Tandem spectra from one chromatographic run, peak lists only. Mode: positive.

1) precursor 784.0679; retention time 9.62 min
• 389.256; 100
• 563.380; 95
• 679.466; 85
• 447.295; 74
• 505.338; 62
• 621.427; 60
• 117.093; 53
• 737.509; 53
• 725.843; 49
• 313.203; 49
• 186.123; 48
• 175.134; 47
• 233.176; 46
• 506.346; 35
• 448.298; 33
• 622.429; 30
• 680.475; 29
• 726.162; 28

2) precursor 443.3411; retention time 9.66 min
• 443.338; 100
• 389.183; 5
• 441.338; 5
• 179.066; 3

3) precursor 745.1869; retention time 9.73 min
• 745.181; 100
• 175.134; 8
• 87.046; 6
• 409.269; 5
• 438.288; 5
• 351.229; 4
• 157.120; 4
• 742.516; 4
• 743.014; 4
• 496.342; 4
• 467.305; 3
• 438.792; 3
• 737.503; 3
• 371.244; 3
• 679.477; 3
• 447.297; 3
• 506.342; 3
• 389.251; 3

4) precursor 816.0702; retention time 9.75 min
• 816.070; 100
• 814.558; 8
• 505.337; 2
• 447.296; 2
• 186.128; 2
• 389.255; 1
• 621.424; 1
• 563.382; 1
• 157.104; 1
• 117.093; 1
• 737.506; 1
• 795.551; 1
• 448.302; 1
• 175.138; 1
• 337.109; 1
• 679.469; 1
• 812.580; 1
• 634.592; 1

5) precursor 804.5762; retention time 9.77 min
• 447.299; 100
• 389.254; 91
• 505.340; 91
• 117.093; 91
• 563.384; 74
• 621.423; 71
• 175.134; 61
• 679.465; 59
• 737.510; 49
• 186.126; 48
• 233.177; 47
• 795.551; 42
• 157.122; 36
• 157.106; 33
• 115.076; 32
• 313.203; 30
• 745.189; 30
• 745.518; 28

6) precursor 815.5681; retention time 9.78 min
• 815.568; 100
• 389.254; 1
• 447.296; 1
• 679.473; 1
• 505.339; 1
• 157.105; 1
• 563.384; 1
• 186.126; 1
• 621.429; 1
• 233.176; 1
• 117.091; 1
• 331.214; 1
• 175.134; 1
• 737.514; 1
• 795.545; 1
• 302.210; 1
• 244.169; 1
• 337.110; 1

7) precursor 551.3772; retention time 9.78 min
• 551.373; 100
• 249.067; 10
• 174.075; 10
• 481.244; 10
• 232.115; 9
• 307.106; 8
• 261.137; 7
• 191.026; 7
• 282.281; 6
• 494.012; 5

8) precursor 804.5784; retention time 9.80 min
• 447.297; 100
• 621.424; 92
• 563.383; 79
• 679.468; 77
• 505.340; 73
• 389.256; 73
• 117.092; 68
• 175.134; 66
• 737.511; 49
• 115.077; 47
• 233.177; 46
• 186.125; 34
• 157.105; 33
• 157.123; 33
• 331.212; 32
• 448.300; 30
• 795.550; 30
• 561.366; 27

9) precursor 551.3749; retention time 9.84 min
• 551.373; 100
• 174.075; 17
• 232.122; 8
• 249.068; 7
• 203.097; 5
• 175.072; 5
• 209.031; 5
• 549.376; 4
• 549.334; 4

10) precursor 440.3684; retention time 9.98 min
• 255.214; 100
• 367.339; 48
• 368.346; 22
• 438.501; 20
• 171.117; 20
• 256.216; 19
• 440.371; 18
• 297.268; 18
• 159.119; 16
• 287.198; 13
• 109.102; 13
• 133.101; 11
• 229.197; 11
• 269.225; 10
• 151.151; 10
• 284.242; 9
• 191.179; 9
• 145.094; 9

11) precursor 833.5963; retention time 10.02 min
• 505.342; 100
• 117.092; 96
• 389.256; 94
• 563.386; 85
• 447.297; 80
• 175.134; 75
• 621.425; 74
• 679.464; 60
• 737.506; 56
• 157.106; 53
• 830.069; 51
• 795.550; 50
• 186.126; 44
• 157.123; 43
• 233.174; 39
• 115.077; 33
• 331.213; 29
• 619.413; 28

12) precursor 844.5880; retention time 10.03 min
• 844.588; 100
• 447.289; 2
• 563.382; 2
• 505.338; 1
• 157.103; 1
• 679.474; 1
• 389.252; 1
• 175.135; 1
• 737.505; 1
• 99.080; 1
• 621.423; 1
• 680.481; 1
• 371.242; 1
• 186.123; 1
• 564.388; 1
• 842.598; 1
• 115.079; 1
• 215.149; 1

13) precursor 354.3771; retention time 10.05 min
• 354.377; 100
• 353.269; 3

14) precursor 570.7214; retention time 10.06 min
• 570.722; 100
• 174.075; 7
• 307.110; 6
• 447.299; 5
• 203.095; 5
• 249.065; 4
• 204.092; 4
• 505.335; 4
• 232.113; 4
• 247.046; 3
• 233.110; 3
• 191.024; 3
• 337.110; 3
• 156.103; 3
• 539.275; 3

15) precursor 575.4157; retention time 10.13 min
• 575.417; 100
• 108.087; 14
• 389.252; 10
• 117.091; 10
• 447.299; 9
• 87.047; 8
• 337.107; 6
• 505.336; 6
• 563.386; 6
• 157.121; 4
• 573.402; 4
• 137.108; 3
• 313.198; 3
• 175.130; 3
• 573.172; 3
• 429.278; 3
• 573.371; 3
• 365.143; 3

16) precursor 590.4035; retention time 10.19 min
• 590.404; 100
• 174.071; 4
• 447.306; 2
• 203.095; 2
• 204.092; 1
• 262.130; 1
• 155.080; 1
• 307.108; 1
• 505.334; 1
• 117.091; 1
• 437.282; 1
• 467.312; 1
• 389.251; 1
• 561.365; 1

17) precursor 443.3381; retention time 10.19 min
• 443.339; 100
• 441.326; 9

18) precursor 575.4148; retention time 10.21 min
• 575.418; 100
• 108.086; 40
• 117.092; 39
• 447.296; 32
• 389.255; 29
• 115.076; 28
• 157.122; 27
• 505.336; 23
• 563.378; 21
• 175.134; 20
• 99.082; 19
• 137.107; 18
• 166.130; 17
• 87.044; 14
• 313.199; 14
• 233.175; 12
• 331.211; 11
• 564.381; 11

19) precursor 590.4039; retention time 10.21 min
• 590.405; 100
• 389.248; 3
• 174.072; 2
• 233.110; 2
• 175.073; 2
• 539.278; 2
• 203.093; 1
• 447.297; 1
• 409.271; 1
• 262.138; 1
• 438.287; 1
• 155.075; 1
• 563.383; 1
• 157.101; 1
• 333.208; 1
• 313.203; 1
• 232.110; 1

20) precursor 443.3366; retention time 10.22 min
• 443.338; 100
• 441.323; 4
• 389.176; 4

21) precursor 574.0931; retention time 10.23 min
• 389.253; 100
• 117.093; 95
• 108.087; 87
• 447.296; 80
• 563.382; 67
• 175.135; 65
• 505.330; 55
• 137.107; 54
• 157.125; 42
• 115.077; 42
• 331.214; 36
• 233.174; 35
• 87.045; 33
• 166.129; 33
• 81.032; 28
• 337.104; 25
• 313.203; 25
• 448.301; 23

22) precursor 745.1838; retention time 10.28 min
• 745.181; 100
• 117.091; 11
• 438.289; 8
• 175.136; 7
• 137.107; 6
• 467.313; 6
• 157.125; 5
• 679.434; 5
• 525.357; 5
• 409.278; 4
• 525.865; 4
• 664.039; 4
• 157.104; 4
• 447.287; 4
• 438.796; 4
• 496.826; 4

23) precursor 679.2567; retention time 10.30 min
• 365.138; 100
• 337.108; 43
• 366.144; 25
• 677.417; 8
• 338.105; 8
• 367.146; 4
• 677.488; 4

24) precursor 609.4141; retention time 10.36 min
• 609.416; 100
• 232.118; 4
• 174.070; 3
• 505.336; 2
• 203.093; 2
• 155.078; 2
• 175.074; 2
• 447.298; 2
• 496.823; 1
• 249.061; 1
• 389.258; 1
• 233.175; 1
• 371.245; 1

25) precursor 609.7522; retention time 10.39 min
• 609.751; 100
• 174.073; 3
• 203.092; 3
• 389.256; 3
• 447.296; 2
• 409.270; 2
• 438.287; 2
• 505.337; 2
• 232.116; 2
• 204.091; 2
• 467.312; 2
• 387.235; 1
• 290.160; 1
• 563.383; 1
• 247.050; 1
• 307.106; 1
• 117.091; 1
• 175.069; 1

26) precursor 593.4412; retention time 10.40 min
• 108.087; 100
• 447.294; 61
• 117.091; 54
• 175.133; 50
• 389.253; 49
• 505.336; 46
• 99.082; 32
• 137.107; 31
• 157.125; 31
• 233.178; 31
• 563.384; 30
• 115.075; 28
• 87.045; 27
• 331.213; 25
• 590.406; 25
• 166.130; 22
• 590.074; 22
• 564.379; 20

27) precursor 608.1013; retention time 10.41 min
• 203.094; 100
• 174.075; 77
• 232.119; 73
• 447.296; 72
• 563.387; 59
• 389.253; 57
• 155.079; 53
• 249.064; 44
• 175.073; 42
• 117.090; 41
• 233.172; 40
• 313.199; 36
• 467.312; 36
• 331.213; 33
• 233.113; 30
• 409.768; 29
• 371.247; 27
• 380.243; 27

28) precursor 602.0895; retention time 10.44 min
• 438.292; 100
• 389.252; 88
• 447.299; 76
• 496.333; 64
• 409.270; 62
• 380.248; 52
• 505.337; 47
• 313.200; 43
• 467.312; 41
• 331.210; 40
• 409.774; 40
• 351.227; 36
• 438.794; 36
• 563.380; 34
• 467.811; 31
• 233.176; 30
• 371.242; 29
• 380.751; 29

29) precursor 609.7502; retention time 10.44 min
• 609.750; 100
• 505.336; 3
• 389.252; 2
• 409.276; 2
• 563.382; 2
• 438.289; 2
• 447.297; 2
• 365.150; 1
• 204.090; 1
• 175.073; 1
• 157.104; 1
• 203.094; 1
• 117.090; 1
• 564.380; 1
• 249.064; 1
• 313.205; 1
• 448.303; 1
• 99.084; 1

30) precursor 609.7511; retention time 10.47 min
• 609.751; 100
• 447.297; 2
• 380.249; 2
• 232.116; 2
• 563.380; 2
• 203.092; 2
• 409.273; 2
• 174.072; 2
• 249.066; 1
• 389.248; 1
• 117.093; 1
• 505.347; 1
• 175.134; 1
• 204.090; 1
• 261.137; 1
• 251.058; 1
• 365.140; 1
• 467.311; 1

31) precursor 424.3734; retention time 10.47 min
• 424.373; 100
• 180.991; 69
• 255.214; 40
• 152.997; 39
• 162.980; 25
• 295.243; 24
• 271.207; 15
• 134.983; 11
• 409.350; 10
• 189.164; 10
• 185.134; 8
• 117.982; 8
• 256.214; 8
• 391.340; 8
• 133.100; 8
• 187.149; 7
• 159.117; 7
• 199.004; 6

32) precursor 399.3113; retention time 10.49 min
• 399.310; 100
• 397.349; 13
• 109.067; 8
• 133.975; 6
• 123.082; 5
• 397.425; 5
• 163.150; 4

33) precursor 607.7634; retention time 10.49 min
• 155.080; 100
• 203.093; 91
• 117.092; 60
• 232.114; 57
• 174.072; 56
• 261.134; 53
• 447.300; 47
• 438.788; 44
• 505.337; 44
• 99.083; 41
• 175.070; 40
• 409.776; 40
• 409.277; 39
• 233.113; 36
• 467.309; 36
• 496.835; 35
• 605.432; 35
• 204.090; 31

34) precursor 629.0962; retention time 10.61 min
• 629.098; 100
• 626.515; 4
• 505.336; 3
• 625.508; 3
• 447.297; 3
• 389.256; 3
• 438.291; 2
• 409.269; 2
• 563.387; 2
• 317.174; 2
• 174.072; 2
• 380.245; 2
• 331.213; 2
• 438.794; 2
• 467.312; 2
• 117.094; 2
• 157.103; 2
• 203.095; 2

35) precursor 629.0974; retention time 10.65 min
• 629.098; 100
• 505.337; 2
• 563.380; 2
• 621.419; 2
• 175.133; 2
• 232.117; 2
• 625.509; 2
• 467.311; 2
• 155.078; 2
• 447.290; 2
• 389.252; 2
• 467.814; 2
• 409.272; 1
• 204.093; 1
• 438.293; 1
• 496.839; 1
• 117.092; 1
• 496.327; 1

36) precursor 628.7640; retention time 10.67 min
• 628.773; 100
• 174.081; 19
• 155.081; 19
• 161.084; 17
• 563.384; 14
• 626.505; 13
• 623.643; 12
• 133.088; 11
• 249.044; 11
• 291.154; 11
• 525.355; 10
• 468.487; 9
• 514.270; 9
• 625.543; 9
• 438.798; 8
• 332.225; 8
• 483.240; 8
• 175.132; 8

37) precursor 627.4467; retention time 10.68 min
• 624.048; 100
• 244.166; 96
• 290.707; 73
• 505.337; 66
• 59.054; 58
• 365.167; 58
• 350.722; 54
• 290.158; 54
• 625.492; 51
• 496.331; 51
• 619.025; 49
• 230.888; 48
• 445.285; 44
• 183.081; 44
• 478.816; 43
• 347.096; 41
• 313.206; 41
• 313.131; 36

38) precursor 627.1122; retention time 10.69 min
• 624.037; 100
• 232.114; 27
• 625.504; 26
• 203.094; 18
• 174.070; 18
• 625.041; 17
• 563.385; 17
• 447.291; 16
• 155.080; 16
• 467.315; 15
• 438.290; 14
• 438.791; 14
• 389.255; 13
• 621.427; 13
• 505.337; 12
• 331.209; 11
• 554.369; 11
• 623.035; 11

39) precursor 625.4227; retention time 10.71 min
• 622.033; 100
• 623.035; 24
• 540.010; 9
• 477.992; 4
• 558.023; 3

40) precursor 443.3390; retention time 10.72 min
• 443.337; 100
• 441.325; 4
• 399.235; 3

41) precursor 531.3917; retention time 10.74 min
• 531.390; 100
• 529.381; 8
• 381.802; 8
• 426.799; 7
• 336.803; 7
• 379.806; 6
• 334.814; 5
• 352.820; 4
• 408.799; 3
• 424.807; 3
• 363.788; 3
• 489.803; 3
• 318.792; 3

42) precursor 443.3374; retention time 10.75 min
• 443.340; 100
• 117.961; 2

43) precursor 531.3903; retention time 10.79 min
• 531.389; 100
• 529.372; 11
• 336.805; 10
• 381.803; 8
• 379.800; 7
• 426.798; 7
• 318.794; 6
• 471.794; 6
• 334.800; 5
• 424.806; 5
• 408.793; 5
• 489.813; 4
• 354.815; 3

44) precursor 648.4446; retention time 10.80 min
• 648.445; 100
• 337.105; 20
• 467.312; 4
• 371.243; 4
• 447.290; 3
• 338.111; 3
• 438.290; 3
• 389.256; 3
• 505.341; 3
• 313.202; 2
• 467.816; 2
• 117.090; 2
• 409.769; 2
• 175.131; 2
• 380.248; 2
• 563.376; 2
• 409.273; 2
• 400.262; 2

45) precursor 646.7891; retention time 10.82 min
• 337.107; 100
• 447.295; 55
• 389.253; 45
• 621.427; 41
• 409.268; 39
• 438.289; 38
• 438.798; 36
• 467.309; 36
• 505.337; 35
• 232.113; 28
• 203.093; 28
• 175.133; 27
• 117.092; 26
• 506.345; 25
• 563.381; 25
• 467.815; 23
• 291.219; 23
• 351.228; 22

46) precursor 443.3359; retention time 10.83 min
• 443.337; 100
• 441.320; 7
• 399.234; 2

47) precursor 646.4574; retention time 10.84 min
• 337.108; 100
• 505.334; 78
• 389.251; 74
• 447.294; 74
• 371.244; 49
• 467.311; 46
• 409.268; 44
• 563.375; 43
• 313.205; 41
• 174.073; 41
• 438.289; 40
• 621.424; 40
• 175.133; 39
• 496.335; 36
• 467.815; 35
• 380.250; 35
• 203.090; 34
• 261.135; 34

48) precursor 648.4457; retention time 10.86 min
• 648.445; 100
• 337.108; 10
• 447.296; 4
• 438.290; 3
• 505.340; 3
• 621.423; 3
• 409.274; 3
• 389.252; 3
• 380.249; 2
• 563.384; 2
• 117.092; 2
• 496.335; 2
• 467.315; 2
• 313.201; 2
• 351.226; 2
• 371.247; 2
• 525.354; 2
• 525.853; 1

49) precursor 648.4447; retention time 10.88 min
• 648.446; 100
• 337.105; 8
• 389.253; 4
• 409.269; 4
• 505.336; 4
• 447.296; 3
• 563.382; 3
• 621.423; 3
• 496.335; 2
• 438.288; 2
• 467.314; 2
• 380.243; 2
• 448.304; 2
• 313.202; 2
• 117.094; 2
• 338.112; 2
• 409.772; 1
• 467.818; 1

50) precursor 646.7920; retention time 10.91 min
• 337.107; 100
• 621.421; 88
• 447.291; 88
• 505.335; 84
• 409.270; 81
• 438.294; 70
• 563.378; 69
• 389.256; 65
• 467.314; 58
• 232.115; 55
• 174.072; 51
• 155.078; 50
• 117.091; 48
• 203.092; 47
• 496.836; 44
• 380.252; 43
• 371.243; 40
• 496.336; 38

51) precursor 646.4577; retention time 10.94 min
• 505.335; 100
• 621.422; 97
• 447.295; 92
• 337.107; 88
• 380.245; 81
• 389.253; 76
• 438.291; 66
• 409.269; 66
• 563.381; 66
• 467.313; 61
• 496.330; 56
• 232.113; 46
• 203.096; 44
• 380.749; 44
• 186.123; 39
• 313.201; 36
• 157.124; 36
• 351.227; 33

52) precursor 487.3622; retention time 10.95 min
• 487.364; 100
• 485.353; 6

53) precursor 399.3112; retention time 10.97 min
• 399.310; 100
• 396.425; 22
• 397.430; 11
• 161.132; 7
• 147.120; 7
• 175.148; 6
• 119.085; 6
• 397.300; 5
• 397.384; 5
• 109.103; 4
• 396.381; 3

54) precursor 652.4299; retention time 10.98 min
• 649.113; 100
• 337.107; 93
• 648.778; 89
• 649.451; 40
• 621.416; 21
• 648.449; 20
• 338.106; 19
• 649.783; 14
• 117.092; 13
• 232.114; 11
• 447.295; 10
• 505.341; 10
• 563.375; 9
• 423.190; 8
• 108.087; 7
• 249.065; 7
• 203.093; 6
• 137.108; 6

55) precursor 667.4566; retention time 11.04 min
• 667.456; 100
• 621.417; 6
• 389.252; 6
• 157.124; 6
• 665.462; 5
• 447.296; 5
• 664.482; 5
• 232.110; 4
• 380.245; 4
• 525.358; 4
• 505.330; 3
• 467.307; 3
• 583.400; 3
• 438.789; 3
• 203.092; 3
• 186.128; 3
• 262.137; 3
• 155.078; 3

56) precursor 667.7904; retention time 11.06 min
• 667.790; 100
• 447.297; 6
• 409.266; 6
• 389.254; 4
• 563.380; 4
• 380.249; 4
• 467.320; 4
• 438.289; 4
• 117.092; 3
• 505.337; 3
• 525.349; 3
• 621.423; 3
• 186.125; 2
• 496.834; 2
• 664.471; 2
• 496.329; 2
• 371.245; 2
• 438.789; 2

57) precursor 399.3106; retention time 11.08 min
• 399.311; 100
• 396.424; 10
• 397.424; 6
• 397.300; 4
• 163.077; 4

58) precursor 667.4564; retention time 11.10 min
• 667.457; 100
• 447.296; 6
• 505.340; 5
• 467.311; 4
• 438.283; 4
• 389.253; 4
• 409.268; 3
• 621.422; 3
• 496.331; 3
• 563.386; 3
• 380.251; 3
• 203.094; 2
• 175.132; 2
• 351.226; 2
• 313.197; 2
• 525.352; 2
• 174.075; 2
• 438.786; 2

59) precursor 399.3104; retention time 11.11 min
• 399.310; 100
• 396.419; 12
• 397.423; 5
• 397.300; 4
• 161.133; 4
• 397.386; 3
• 147.118; 3

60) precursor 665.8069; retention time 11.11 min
• 447.296; 100
• 663.470; 92
• 621.422; 86
• 409.271; 77
• 380.251; 73
• 505.337; 70
• 563.380; 56
• 467.313; 55
• 438.289; 52
• 389.252; 47
• 496.333; 43
• 438.789; 41
• 174.071; 37
• 261.137; 36
• 186.128; 35
• 232.113; 35
• 525.355; 32
• 313.195; 32

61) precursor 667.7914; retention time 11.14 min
• 667.793; 100
• 409.269; 4
• 505.339; 4
• 447.297; 3
• 496.333; 3
• 438.291; 3
• 563.377; 3
• 389.254; 3
• 621.417; 3
• 380.247; 2
• 525.352; 2
• 467.307; 2
• 438.792; 2
• 331.210; 2
• 554.377; 2
• 409.772; 2
• 186.126; 2
• 467.813; 1

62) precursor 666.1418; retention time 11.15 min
• 467.309; 100
• 447.296; 97
• 389.252; 81
• 438.291; 81
• 175.134; 81
• 409.268; 81
• 505.338; 79
• 663.468; 72
• 380.246; 72
• 563.378; 60
• 664.472; 53
• 496.336; 52
• 117.091; 51
• 621.422; 51
• 351.227; 51
• 496.834; 51
• 409.769; 50
• 203.095; 45

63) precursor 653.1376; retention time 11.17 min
• 337.107; 100
• 108.087; 45
• 117.093; 34
• 447.292; 30
• 505.336; 29
• 175.133; 26
• 137.106; 21
• 99.083; 19
• 338.111; 19
• 115.076; 18
• 389.255; 17
• 233.178; 16
• 166.127; 15
• 621.427; 14
• 87.046; 13
• 563.374; 12
• 157.123; 11
• 215.147; 10

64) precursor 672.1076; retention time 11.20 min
• 668.461; 100
• 668.795; 47
• 669.127; 24
• 668.122; 23
• 669.457; 13
• 563.383; 12
• 621.424; 9
• 117.090; 8
• 174.072; 8
• 249.062; 7
• 564.385; 7
• 175.068; 6
• 505.334; 5
• 309.093; 5
• 247.048; 5
• 203.092; 5
• 539.269; 5
• 669.333; 5

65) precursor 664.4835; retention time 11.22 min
• 447.291; 100
• 505.336; 88
• 438.291; 86
• 409.273; 82
• 467.310; 71
• 621.424; 70
• 389.252; 65
• 380.249; 61
• 496.335; 58
• 525.354; 52
• 351.226; 52
• 175.134; 50
• 496.836; 49
• 563.377; 48
• 313.202; 43
• 467.817; 40
• 409.778; 39
• 438.791; 38

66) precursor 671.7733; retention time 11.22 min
• 668.126; 100
• 668.461; 69
• 668.794; 39
• 669.129; 15
• 667.796; 12
• 669.465; 6
• 249.064; 3
• 174.071; 3
• 286.883; 3
• 667.460; 3

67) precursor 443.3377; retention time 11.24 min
• 443.337; 100
• 352.680; 29
• 353.679; 12
• 353.184; 11
• 354.673; 6
• 441.326; 5
• 399.245; 4
• 264.098; 4
• 179.070; 3
• 354.180; 3
• 294.036; 2

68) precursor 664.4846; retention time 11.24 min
• 447.295; 100
• 438.290; 99
• 467.311; 90
• 409.266; 88
• 389.250; 75
• 438.791; 73
• 621.421; 72
• 505.338; 69
• 551.331; 54
• 380.247; 53
• 157.105; 50
• 409.771; 50
• 525.356; 50
• 117.091; 49
• 563.381; 49
• 380.748; 47
• 496.827; 43
• 371.243; 39

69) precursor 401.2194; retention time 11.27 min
• 399.311; 100
• 352.681; 81
• 353.182; 49
• 248.076; 28
• 353.678; 26
• 264.105; 22
• 147.117; 20
• 354.177; 19
• 191.147; 15
• 250.062; 11
• 344.664; 11
• 271.110; 9
• 266.097; 9
• 246.092; 8
• 328.036; 8
• 116.971; 8
• 249.074; 8
• 115.965; 7

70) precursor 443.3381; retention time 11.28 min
• 352.679; 100
• 443.338; 83
• 353.680; 52
• 353.182; 36
• 354.180; 29
• 354.678; 11
• 264.104; 9
• 248.069; 8
• 344.664; 6
• 403.205; 5
• 441.325; 5
• 325.152; 4
• 389.171; 4
• 147.122; 4
• 280.077; 3
• 266.099; 3
• 355.678; 3
• 373.699; 3

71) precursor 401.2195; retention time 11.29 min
• 399.309; 100
• 352.683; 41
• 353.682; 21
• 353.180; 17
• 264.103; 16
• 248.073; 15
• 191.141; 10
• 354.180; 10
• 344.665; 10
• 147.118; 9
• 278.085; 7
• 291.082; 7
• 325.650; 7
• 354.675; 7
• 271.111; 6
• 328.036; 6
• 133.975; 6
• 115.967; 6

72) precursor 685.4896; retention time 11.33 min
• 438.287; 100
• 447.297; 99
• 679.461; 98
• 505.330; 93
• 621.427; 90
• 351.228; 72
• 380.751; 72
• 563.379; 71
• 467.306; 67
• 389.252; 65
• 409.776; 65
• 175.138; 64
• 409.275; 64
• 117.090; 61
• 583.398; 57
• 554.373; 55
• 496.341; 52
• 525.362; 50

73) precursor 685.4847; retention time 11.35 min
• 467.313; 100
• 438.294; 77
• 389.250; 76
• 563.382; 75
• 447.293; 62
• 679.461; 56
• 496.339; 56
• 525.351; 50
• 621.426; 49
• 496.836; 46
• 409.270; 44
• 505.334; 43
• 554.373; 43
• 117.092; 42
• 186.125; 37
• 351.224; 36
• 175.134; 32
• 313.201; 32

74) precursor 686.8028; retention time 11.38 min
• 686.804; 100
• 467.313; 6
• 679.465; 6
• 389.256; 6
• 621.420; 6
• 447.292; 5
• 505.335; 5
• 438.288; 5
• 563.383; 4
• 525.355; 4
• 409.267; 4
• 380.247; 4
• 554.374; 3
• 496.338; 3
• 496.831; 3
• 409.765; 2
• 117.091; 2
• 351.228; 2

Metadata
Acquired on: maXis
Study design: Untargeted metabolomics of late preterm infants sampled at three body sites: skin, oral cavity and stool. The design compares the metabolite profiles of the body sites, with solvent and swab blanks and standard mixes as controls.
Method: C18 RP-UPLC maXis Impact positive mode
Run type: blank
Tags: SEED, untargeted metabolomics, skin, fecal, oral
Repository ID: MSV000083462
